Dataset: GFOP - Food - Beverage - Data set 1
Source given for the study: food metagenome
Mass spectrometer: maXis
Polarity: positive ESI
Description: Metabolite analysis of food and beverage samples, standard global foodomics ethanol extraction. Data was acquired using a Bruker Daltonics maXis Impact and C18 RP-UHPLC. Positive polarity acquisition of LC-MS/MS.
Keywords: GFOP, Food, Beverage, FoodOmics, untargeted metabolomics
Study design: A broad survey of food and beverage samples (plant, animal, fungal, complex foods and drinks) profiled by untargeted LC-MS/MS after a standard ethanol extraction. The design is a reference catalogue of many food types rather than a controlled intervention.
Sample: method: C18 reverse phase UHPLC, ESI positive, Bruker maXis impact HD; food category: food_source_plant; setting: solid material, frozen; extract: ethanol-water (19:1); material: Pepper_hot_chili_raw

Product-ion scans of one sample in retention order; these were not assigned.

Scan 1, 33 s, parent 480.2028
120.0804 <1.000>; 166.0861 <0.721>; 121.0822 <0.119>; 149.0613 <0.098>; 131.0484 <0.083>; 167.0895 <0.082>; 261.0619 <0.051>

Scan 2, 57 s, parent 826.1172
622.0293 <1.000>; 188.0705 <0.272>; 205.0969 <0.200>; 623.0319 <0.145>; 203.0529 <0.058>; 189.0750 <0.035>; 644.0135 <0.030>; 206.0990 <0.026>; 624.0414 <0.014>; 540.0082 <0.013>; 146.0559 <0.013>; 624.0179 <0.011>

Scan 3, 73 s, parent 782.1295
144.0810 <1.000>; 161.1065 <0.344>; 622.0284 <0.203>; 145.0850 <0.129>; 623.0269 <0.051>; 162.1086 <0.033>

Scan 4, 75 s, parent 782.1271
144.0803 <1.000>; 161.1064 <0.221>; 622.0316 <0.204>; 145.0829 <0.149>; 162.1088 <0.027>

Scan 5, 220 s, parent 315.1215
149.0594 <1.000>; 105.0336 <0.239>; 120.0797 <0.158>; 150.0636 <0.094>; 106.0375 <0.034>

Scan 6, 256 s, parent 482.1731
279.0386 <1.000>; 237.0285 <0.303>; 261.0278 <0.193>; 219.0177 <0.181>; 321.0485 <0.124>; 280.0424 <0.104>; 387.1857 <0.095>; 201.0070 <0.075>; 335.0646 <0.062>; 389.0404 <0.062>; 299.1994 <0.057>; 187.1487 <0.056>; 391.1820 <0.053>; 145.1019 <0.052>; 133.0999 <0.050>; 255.0394 <0.047>; 159.1180 <0.046>; 297.0535 <0.043>; 97.0290 <0.037>; 131.0863 <0.036>; 161.0964 <0.034>; 119.0864 <0.032>; 213.0069 <0.032>; 307.0320 <0.032>; 105.0699 <0.029>; 147.1179 <0.028>; 85.0283 <0.028>; 369.1747 <0.027>; 277.0004 <0.026>; 147.0804 <0.025>; 135.0791 <0.024>; 145.0505 <0.024>; 189.0036 <0.024>; 415.1771 <0.024>; 177.0079 <0.024>; 143.0849 <0.023>

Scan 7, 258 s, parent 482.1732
279.0383 <1.000>; 237.0284 <0.344>; 261.0272 <0.183>; 219.0173 <0.168>; 321.0497 <0.142>; 387.1852 <0.098>; 280.0417 <0.089>; 187.1482 <0.082>; 159.1176 <0.073>; 201.0075 <0.066>; 255.0400 <0.058>; 389.0401 <0.057>; 307.0359 <0.052>; 133.1022 <0.052>; 335.0644 <0.051>; 161.0960 <0.048>; 297.0500 <0.048>; 143.0866 <0.045>; 157.0999 <0.044>; 119.0847 <0.042>; 131.0849 <0.041>; 107.0867 <0.041>; 135.1183 <0.041>; 415.1798 <0.039>; 299.2025 <0.038>; 145.1002 <0.038>; 213.0089 <0.037>; 93.0707 <0.036>; 405.1955 <0.035>; 97.0274 <0.034>; 147.1122 <0.034>; 281.1913 <0.033>; 281.0438 <0.031>; 433.1910 <0.030>; 81.0707 <0.029>; 369.1713 <0.029>

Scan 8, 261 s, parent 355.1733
355.1731 <1.000>; 237.0284 <0.217>; 279.0385 <0.192>; 219.0170 <0.124>; 135.1173 <0.054>; 191.0400 <0.053>; 255.0402 <0.049>; 177.0107 <0.047>

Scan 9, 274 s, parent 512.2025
272.0663 <1.000>; 279.0396 <0.875>; 261.0276 <0.302>; 237.0293 <0.187>; 219.0191 <0.170>; 393.0682 <0.127>; 321.0477 <0.115>; 280.0419 <0.111>; 200.0441 <0.087>; 127.0385 <0.086>; 333.0487 <0.085>; 191.0407 <0.076>; 161.0277 <0.060>; 121.1002 <0.058>; 189.1624 <0.058>; 201.0040 <0.057>; 512.2045 <0.050>; 85.0285 <0.050>; 255.0402 <0.045>; 281.0712 <0.045>; 483.1159 <0.044>; 423.0836 <0.043>; 297.0462 <0.039>; 273.0603 <0.038>; 177.0080 <0.038>; 170.0372 <0.037>; 109.0997 <0.037>; 373.0526 <0.035>; 107.0848 <0.033>; 394.0751 <0.033>; 231.0180 <0.033>; 478.1591 <0.032>; 421.0651 <0.032>; 271.0537 <0.031>; 159.1175 <0.031>; 242.0496 <0.031>

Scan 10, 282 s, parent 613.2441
279.0391 <1.000>; 505.2477 <0.255>; 321.0492 <0.255>; 335.0641 <0.211>; 237.0276 <0.187>; 261.0299 <0.184>; 389.0404 <0.178>; 219.0183 <0.136>; 269.2279 <0.128>; 85.0296 <0.119>; 280.0411 <0.106>; 129.0543 <0.093>; 407.0514 <0.091>; 307.0341 <0.067>; 487.2375 <0.062>; 147.1168 <0.059>; 506.2488 <0.055>; 121.1011 <0.049>; 149.1317 <0.049>; 213.1648 <0.048>; 161.1349 <0.048>; 119.0863 <0.047>; 322.0510 <0.047>; 390.0364 <0.046>; 133.1006 <0.045>; 297.0492 <0.045>; 145.1028 <0.044>; 347.0288 <0.043>; 107.0847 <0.042>; 159.1167 <0.042>; 147.0653 <0.039>; 270.2299 <0.037>; 175.1485 <0.037>; 467.0765 <0.037>; 105.0703 <0.036>; 187.1468 <0.036>

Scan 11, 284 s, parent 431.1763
279.0395 <1.000>; 237.0271 <0.696>; 219.0181 <0.484>; 261.0283 <0.255>; 158.9963 <0.165>; 191.0361 <0.153>; 177.0085 <0.149>; 201.0072 <0.149>; 353.1273 <0.144>; 321.0477 <0.111>; 170.9962 <0.102>; 255.0357 <0.100>; 371.1381 <0.099>; 200.0456 <0.095>; 213.0087 <0.095>; 280.0424 <0.095>; 195.0186 <0.090>; 98.9774 <0.089>; 121.1023 <0.080>; 105.0717 <0.074>; 220.0266 <0.065>; 297.0519 <0.064>; 133.1017 <0.063>; 157.0959 <0.056>; 127.0420 <0.052>; 147.1162 <0.052>; 119.0848 <0.051>; 161.0130 <0.049>; 189.0082 <0.049>; 231.0227 <0.047>; 146.0579 <0.044>; 238.0374 <0.043>

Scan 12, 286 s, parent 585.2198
541.2259 <1.000>; 585.2159 <0.736>; 542.2304 <0.222>; 499.2181 <0.179>; 279.0386 <0.117>; 272.0658 <0.072>; 347.0942 <0.062>; 543.1243 <0.058>; 423.1624 <0.057>; 543.2342 <0.057>; 500.2218 <0.054>; 433.0934 <0.053>; 558.0195 <0.051>; 389.1048 <0.049>; 481.2052 <0.046>; 405.1013 <0.044>; 93.0723 <0.041>; 379.1739 <0.039>; 145.0505 <0.039>; 451.1058 <0.031>; 434.1021 <0.030>; 107.0872 <0.029>; 321.0474 <0.027>; 127.0387 <0.025>; 273.0660 <0.025>; 407.1202 <0.023>; 335.0664 <0.023>; 541.1212 <0.021>; 423.0879 <0.021>; 261.0259 <0.021>; 85.0287 <0.020>; 289.0580 <0.020>; 303.2299 <0.019>; 135.1156 <0.018>; 395.1384 <0.017>; 185.0424 <0.017>

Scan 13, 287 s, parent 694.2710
629.1243 <1.000>; 279.0386 <0.968>; 393.0697 <0.387>; 321.0494 <0.291>; 483.1034 <0.279>; 630.1267 <0.246>; 261.0289 <0.225>; 389.0390 <0.186>; 85.0296 <0.144>; 335.0675 <0.127>; 145.0500 <0.116>; 237.0286 <0.114>; 271.2418 <0.113>; 129.0537 <0.109>; 280.0432 <0.094>; 147.0638 <0.091>; 631.1273 <0.087>; 333.0487 <0.079>; 215.1796 <0.070>; 651.3073 <0.068>; 363.0601 <0.067>; 219.0170 <0.067>; 149.1309 <0.065>; 127.0381 <0.058>; 161.1328 <0.056>; 347.0286 <0.055>; 147.1161 <0.055>; 203.1790 <0.055>; 423.0820 <0.054>; 611.1126 <0.054>; 394.0775 <0.053>; 297.0509 <0.051>; 322.0552 <0.050>; 135.1183 <0.049>; 272.2484 <0.046>; 107.0862 <0.045>

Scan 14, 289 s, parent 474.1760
279.0390 <1.000>; 237.0282 <0.259>; 261.0288 <0.207>; 321.0493 <0.179>; 280.0421 <0.141>; 219.0172 <0.138>; 189.1645 <0.089>; 201.0094 <0.087>; 335.0678 <0.080>; 307.0341 <0.053>; 389.0408 <0.050>; 191.0418 <0.046>; 145.1001 <0.044>; 121.1020 <0.043>; 119.0864 <0.039>; 255.0370 <0.034>; 85.0282 <0.030>; 161.1316 <0.029>; 297.0545 <0.026>; 213.0078 <0.025>; 189.0063 <0.025>; 281.0467 <0.025>; 97.0283 <0.023>; 158.9993 <0.022>; 322.0535 <0.022>; 95.0850 <0.021>; 363.0610 <0.021>; 187.1503 <0.020>; 301.2175 <0.020>; 149.1246 <0.020>; 133.1024 <0.019>; 238.0286 <0.019>; 107.0854 <0.017>; 255.2114 <0.017>; 407.0488 <0.017>; 131.0879 <0.017>

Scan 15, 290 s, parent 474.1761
279.0384 <1.000>; 237.0287 <0.331>; 261.0293 <0.230>; 219.0175 <0.203>; 321.0496 <0.117>; 280.0427 <0.074>; 189.1637 <0.073>; 201.0072 <0.068>; 335.0678 <0.058>; 255.0367 <0.053>; 307.0359 <0.053>; 121.1018 <0.047>; 147.1165 <0.044>; 187.1466 <0.040>; 297.0499 <0.038>; 389.0414 <0.034>; 283.2070 <0.032>; 255.2123 <0.030>; 283.0311 <0.030>; 109.1009 <0.029>; 281.0419 <0.029>; 213.0084 <0.028>; 262.0288 <0.027>; 95.0858 <0.026>; 159.1198 <0.026>; 191.0367 <0.025>; 161.1348 <0.023>; 322.0532 <0.023>; 133.1031 <0.023>; 119.0877 <0.023>; 199.1458 <0.023>; 173.1352 <0.022>; 231.0165 <0.022>; 213.1637 <0.021>; 201.1623 <0.021>; 303.0378 <0.020>

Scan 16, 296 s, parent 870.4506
870.4495 <1.000>; 442.3336 <0.823>; 124.1129 <0.684>; 443.3380 <0.282>; 460.3445 <0.219>; 444.3413 <0.073>; 461.3458 <0.069>; 238.1436 <0.068>; 125.1157 <0.042>; 708.3973 <0.040>; 374.2671 <0.038>; 121.1012 <0.033>; 424.3229 <0.033>; 205.0723 <0.033>; 283.2075 <0.033>; 85.0295 <0.027>; 462.3541 <0.025>; 231.0517 <0.024>; 375.2730 <0.023>; 460.2809 <0.023>; 826.4721 <0.022>; 445.3550 <0.022>; 149.1331 <0.020>; 127.0412 <0.020>; 643.2690 <0.020>; 827.4667 <0.020>; 123.1170 <0.017>; 445.2643 <0.017>; 145.0577 <0.016>

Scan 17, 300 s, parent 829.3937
250.1555 <1.000>; 829.3934 <0.371>; 356.1981 <0.151>; 251.1583 <0.150>; 338.1871 <0.142>; 310.1932 <0.119>; 146.0607 <0.066>; 723.3524 <0.065>; 474.2043 <0.063>; 293.1284 <0.058>; 120.0810 <0.049>; 312.2072 <0.046>; 357.2021 <0.035>; 339.1883 <0.033>; 724.3546 <0.033>; 137.0709 <0.028>; 222.1606 <0.028>; 309.1238 <0.026>; 811.3837 <0.025>; 282.1138 <0.025>; 475.2082 <0.024>; 311.1980 <0.022>; 429.1840 <0.020>; 355.1285 <0.017>; 252.1630 <0.016>; 446.2101 <0.015>; 265.1340 <0.015>; 299.1395 <0.015>; 812.3803 <0.012>; 328.2032 <0.011>; 725.3536 <0.011>; 294.1310 <0.010>

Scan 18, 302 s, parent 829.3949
250.1555 <1.000>; 829.3938 <0.419>; 251.1591 <0.148>; 356.1984 <0.139>; 310.1922 <0.130>; 338.1865 <0.129>; 474.2064 <0.083>; 146.0607 <0.071>; 723.3533 <0.058>; 293.1300 <0.056>; 120.0802 <0.049>; 312.2087 <0.047>; 339.1920 <0.036>; 357.2013 <0.033>; 137.0721 <0.032>; 475.2067 <0.031>; 282.1166 <0.031>; 724.3496 <0.030>; 309.1230 <0.029>; 311.1971 <0.027>; 429.1824 <0.026>; 355.1302 <0.026>; 811.3811 <0.022>; 265.1310 <0.018>; 299.1398 <0.018>; 718.3328 <0.017>; 222.1582 <0.017>; 211.1456 <0.016>; 194.1447 <0.015>; 294.1349 <0.015>; 313.2115 <0.014>; 446.2091 <0.013>; 358.2033 <0.013>; 483.2441 <0.012>; 329.1525 <0.011>; 147.0646 <0.011>

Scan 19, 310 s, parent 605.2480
279.0399 <1.000>; 321.0524 <0.271>; 389.0390 <0.225>; 261.0287 <0.188>; 335.0659 <0.187>; 237.0282 <0.130>; 489.2560 <0.098>; 307.0337 <0.098>; 407.0545 <0.086>; 219.0180 <0.075>; 280.0408 <0.073>; 85.0294 <0.071>; 363.0601 <0.069>; 271.2418 <0.055>; 129.0540 <0.054>; 467.0754 <0.052>; 347.0243 <0.050>; 425.0609 <0.049>; 203.1780 <0.048>; 297.0522 <0.048>; 485.0835 <0.040>; 147.1162 <0.038>; 121.1017 <0.037>; 262.0290 <0.035>; 322.0542 <0.034>; 345.0576 <0.033>; 163.1471 <0.031>; 255.0377 <0.031>; 149.1309 <0.031>; 281.0467 <0.030>; 336.0701 <0.030>; 390.0497 <0.028>; 159.1175 <0.027>; 173.1332 <0.027>; 147.0669 <0.025>; 109.1005 <0.024>

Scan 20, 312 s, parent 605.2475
279.0395 <1.000>; 321.0500 <0.212>; 389.0399 <0.205>; 261.0292 <0.177>; 335.0655 <0.166>; 237.0284 <0.139>; 85.0296 <0.124>; 280.0432 <0.104>; 407.0508 <0.098>; 219.0163 <0.085>; 489.2571 <0.077>; 347.0338 <0.056>; 307.0314 <0.052>; 297.0504 <0.051>; 425.0602 <0.050>; 129.0537 <0.047>; 161.1325 <0.044>; 271.2449 <0.044>; 121.1000 <0.040>; 467.0719 <0.039>; 149.1324 <0.037>; 390.0413 <0.036>; 201.1678 <0.034>; 203.1804 <0.032>; 107.0862 <0.030>; 363.0574 <0.030>; 163.1499 <0.029>; 283.0324 <0.029>; 303.0370 <0.027>; 201.0075 <0.027>; 215.1775 <0.027>; 109.1015 <0.026>; 255.0365 <0.026>; 283.2060 <0.026>; 281.0444 <0.025>; 485.0786 <0.024>

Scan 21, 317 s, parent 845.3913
845.3868 <1.000>; 732.3060 <0.570>; 211.1437 <0.327>; 372.1925 <0.260>; 404.1611 <0.229>; 259.1073 <0.221>; 325.1160 <0.205>; 517.2510 <0.205>; 145.0515 <0.169>; 293.1303 <0.166>; 733.3130 <0.144>; 429.1846 <0.130>; 474.2026 <0.121>; 163.0595 <0.120>; 635.2530 <0.118>; 146.0609 <0.114>; 518.2575 <0.093>; 183.1510 <0.091>; 307.1094 <0.088>; 446.2043 <0.084>; 355.1296 <0.082>; 417.1846 <0.080>; 475.2079 <0.079>; 266.1150 <0.074>; 373.1989 <0.073>; 636.2428 <0.071>; 663.2527 <0.069>; 281.1246 <0.068>; 817.3918 <0.068>; 378.1762 <0.067>; 300.1384 <0.063>; 491.2643 <0.063>; 714.2941 <0.063>; 233.1293 <0.060>; 379.1881 <0.060>; 734.3194 <0.058>

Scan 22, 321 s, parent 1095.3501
325.1145 <1.000>; 249.0613 <0.945>; 145.0505 <0.808>; 163.0599 <0.538>; 411.1152 <0.534>; 231.0500 <0.354>; 645.0997 <0.280>; 105.0173 <0.277>; 127.0376 <0.242>; 393.1072 <0.207>; 1093.0203 <0.185>; 1092.0219 <0.180>; 326.1162 <0.147>; 1092.5387 <0.136>; 646.0956 <0.134>; 423.0218 <0.117>; 1092.4803 <0.116>; 250.0629 <0.115>; 213.0404 <0.114>; 1091.9622 <0.110>; 412.1133 <0.102>; 1093.5514 <0.101>; 629.1113 <0.100>; 277.0013 <0.099>; 647.0994 <0.084>; 85.0294 <0.083>; 499.0781 <0.078>; 253.0699 <0.070>; 447.2813 <0.070>; 559.0977 <0.069>; 1093.4559 <0.068>; 164.0653 <0.068>; 1091.4708 <0.066>; 1077.9598 <0.066>; 429.2696 <0.064>; 525.1445 <0.064>

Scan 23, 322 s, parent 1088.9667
629.1257 <1.000>; 793.3798 <0.333>; 874.4052 <0.299>; 793.8787 <0.298>; 145.0493 <0.247>; 630.1234 <0.238>; 874.9100 <0.191>; 794.3845 <0.191>; 483.1004 <0.176>; 249.0613 <0.142>; 875.4072 <0.117>; 129.0543 <0.115>; 622.3187 <0.098>; 631.1304 <0.097>; 163.0590 <0.081>; 127.0404 <0.081>; 279.0388 <0.081>; 622.8249 <0.078>; 759.3598 <0.074>; 393.0738 <0.070>; 85.0280 <0.067>; 447.2755 <0.067>; 720.8508 <0.066>; 147.1186 <0.063>; 720.3405 <0.060>; 875.9109 <0.059>; 775.1811 <0.054>; 271.2401 <0.054>; 759.8536 <0.050>; 795.3802 <0.049>; 109.1028 <0.049>; 121.0975 <0.048>; 802.8862 <0.048>; 429.2610 <0.047>; 159.1170 <0.046>; 876.4083 <0.044>

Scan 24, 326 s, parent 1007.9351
325.1131 <1.000>; 145.0495 <0.453>; 163.0611 <0.426>; 629.1219 <0.283>; 793.3722 <0.139>; 326.1136 <0.120>; 487.1692 <0.106>; 793.8629 <0.097>; 129.0566 <0.090>; 630.1386 <0.090>; 127.0381 <0.080>; 468.2096 <0.067>; 201.1625 <0.057>; 133.1011 <0.054>; 271.2398 <0.054>; 794.3903 <0.053>; 429.2702 <0.051>; 483.1006 <0.049>; 107.0856 <0.049>; 279.0428 <0.049>; 784.3725 <0.048>; 792.3734 <0.047>; 712.8419 <0.041>; 447.2784 <0.040>; 712.3507 <0.040>; 792.8743 <0.038>; 309.1178 <0.038>; 630.2592 <0.037>; 146.0549 <0.035>; 784.8739 <0.035>; 289.0917 <0.034>; 335.0659 <0.033>

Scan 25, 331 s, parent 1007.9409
325.1129 <1.000>; 163.0603 <0.541>; 629.1229 <0.448>; 145.0493 <0.425>; 793.3762 <0.200>; 793.8792 <0.137>; 326.1195 <0.114>; 85.0290 <0.106>; 483.1051 <0.095>; 630.1274 <0.094>; 487.1696 <0.088>; 279.0400 <0.081>; 794.3806 <0.074>; 712.3479 <0.064>; 127.0388 <0.063>; 129.0539 <0.061>; 794.8829 <0.058>; 759.3469 <0.052>; 289.0930 <0.049>; 189.1627 <0.048>; 159.1165 <0.048>; 215.1790 <0.045>; 389.0454 <0.044>; 271.2446 <0.043>; 149.1331 <0.041>; 393.0725 <0.040>; 712.8502 <0.038>; 543.1242 <0.037>; 759.8418 <0.037>; 622.3219 <0.034>; 135.1127 <0.034>; 146.0522 <0.032>; 121.1031 <0.031>; 107.0858 <0.031>; 283.2073 <0.031>; 147.1177 <0.031>

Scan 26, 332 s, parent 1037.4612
785.3793 <1.000>; 785.8782 <0.598>; 1037.4674 <0.469>; 613.1592 <0.436>; 786.3867 <0.385>; 786.8868 <0.284>; 483.1060 <0.179>; 393.0733 <0.137>; 787.3849 <0.131>; 543.1211 <0.102>; 163.0613 <0.099>; 751.3381 <0.098>; 712.8597 <0.092>; 145.0507 <0.089>; 717.3206 <0.087>; 431.2812 <0.083>; 712.3555 <0.082>; 201.1634 <0.071>; 451.1017 <0.071>; 614.3261 <0.069>; 349.0751 <0.068>; 109.1043 <0.068>; 429.2590 <0.068>; 527.1599 <0.068>; 752.3562 <0.067>; 187.1099 <0.064>; 215.1806 <0.062>; 641.7642 <0.061>; 629.1290 <0.061>; 794.8771 <0.059>; 133.0999 <0.055>; 85.0296 <0.054>; 615.3263 <0.052>; 187.1480 <0.052>; 866.9208 <0.051>; 751.8557 <0.051>

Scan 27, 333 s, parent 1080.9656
629.1227 <1.000>; 785.3781 <0.372>; 785.8813 <0.297>; 630.1283 <0.235>; 786.3810 <0.170>; 483.1041 <0.155>; 431.2796 <0.149>; 145.0499 <0.149>; 393.0705 <0.095>; 163.0602 <0.077>; 279.0401 <0.068>; 751.3455 <0.064>; 85.0294 <0.059>; 631.1320 <0.058>; 413.2706 <0.057>; 389.0371 <0.056>; 271.2423 <0.056>; 786.8884 <0.052>; 751.8521 <0.051>; 129.0548 <0.049>; 712.3483 <0.049>; 432.2822 <0.048>; 321.0498 <0.048>; 395.2604 <0.046>; 127.0394 <0.044>; 794.3869 <0.043>; 145.1017 <0.042>; 641.2565 <0.041>; 335.0671 <0.041>; 775.1782 <0.039>; 543.1232 <0.039>; 173.1335 <0.037>; 325.1133 <0.037>; 121.1009 <0.035>; 147.0656 <0.035>; 147.1182 <0.034>

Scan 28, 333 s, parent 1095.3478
249.0602 <1.000>; 325.1133 <0.857>; 145.0502 <0.784>; 411.1128 <0.527>; 163.0596 <0.444>; 231.0503 <0.389>; 105.0175 <0.266>; 393.1043 <0.196>; 127.0388 <0.180>; 375.0922 <0.137>; 250.0639 <0.115>; 326.1176 <0.114>; 412.1196 <0.095>; 213.0379 <0.076>; 289.0902 <0.063>; 232.0548 <0.058>; 357.0854 <0.053>; 487.1698 <0.051>; 85.0286 <0.047>; 573.1630 <0.047>; 271.0813 <0.044>; 146.0523 <0.040>; 109.0291 <0.038>; 413.1240 <0.037>; 267.0698 <0.033>; 394.1069 <0.033>; 164.0620 <0.032>; 249.0170 <0.030>; 327.1182 <0.025>; 247.0784 <0.025>; 159.0312 <0.025>; 339.0721 <0.023>; 376.0989 <0.021>; 1091.9562 <0.021>; 97.0289 <0.020>; 253.0704 <0.020>

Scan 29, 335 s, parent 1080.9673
629.1226 <1.000>; 785.3816 <0.356>; 785.8798 <0.347>; 866.4047 <0.265>; 786.3861 <0.252>; 145.0500 <0.247>; 630.1286 <0.246>; 866.9048 <0.238>; 614.3212 <0.179>; 431.2808 <0.177>; 867.4064 <0.156>; 483.1046 <0.144>; 163.0606 <0.123>; 614.8168 <0.096>; 393.0741 <0.094>; 751.3545 <0.082>; 325.1110 <0.080>; 413.2708 <0.079>; 129.0560 <0.074>; 543.1217 <0.072>; 389.0349 <0.072>; 712.3552 <0.070>; 279.0397 <0.069>; 335.0673 <0.065>; 395.2603 <0.061>; 631.1312 <0.060>; 827.3268 <0.057>; 423.0799 <0.055>; 147.0642 <0.052>; 271.2416 <0.052>; 432.2773 <0.052>; 175.1493 <0.052>; 127.0376 <0.051>; 147.1174 <0.051>; 786.8756 <0.050>; 109.1001 <0.050>

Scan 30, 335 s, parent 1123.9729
629.1241 <1.000>; 630.1268 <0.250>; 431.2798 <0.149>; 483.1025 <0.076>; 279.0358 <0.064>; 145.0490 <0.062>; 249.0594 <0.059>; 85.0288 <0.055>; 631.1307 <0.050>; 149.1324 <0.048>; 119.0849 <0.047>; 271.2434 <0.045>; 129.0562 <0.045>; 231.0519 <0.045>; 335.0655 <0.042>; 105.0185 <0.042>; 432.2838 <0.041>; 413.2711 <0.040>; 321.0518 <0.038>; 775.1771 <0.038>; 215.1810 <0.036>; 147.0659 <0.034>; 173.1359 <0.034>; 869.3596 <0.033>; 393.0704 <0.032>; 633.1202 <0.026>; 613.1606 <0.026>; 389.0429 <0.026>; 285.2245 <0.025>; 145.1026 <0.024>; 159.1165 <0.024>; 161.1319 <0.024>; 257.2242 <0.024>; 127.0369 <0.022>; 163.1491 <0.022>; 107.0863 <0.021>
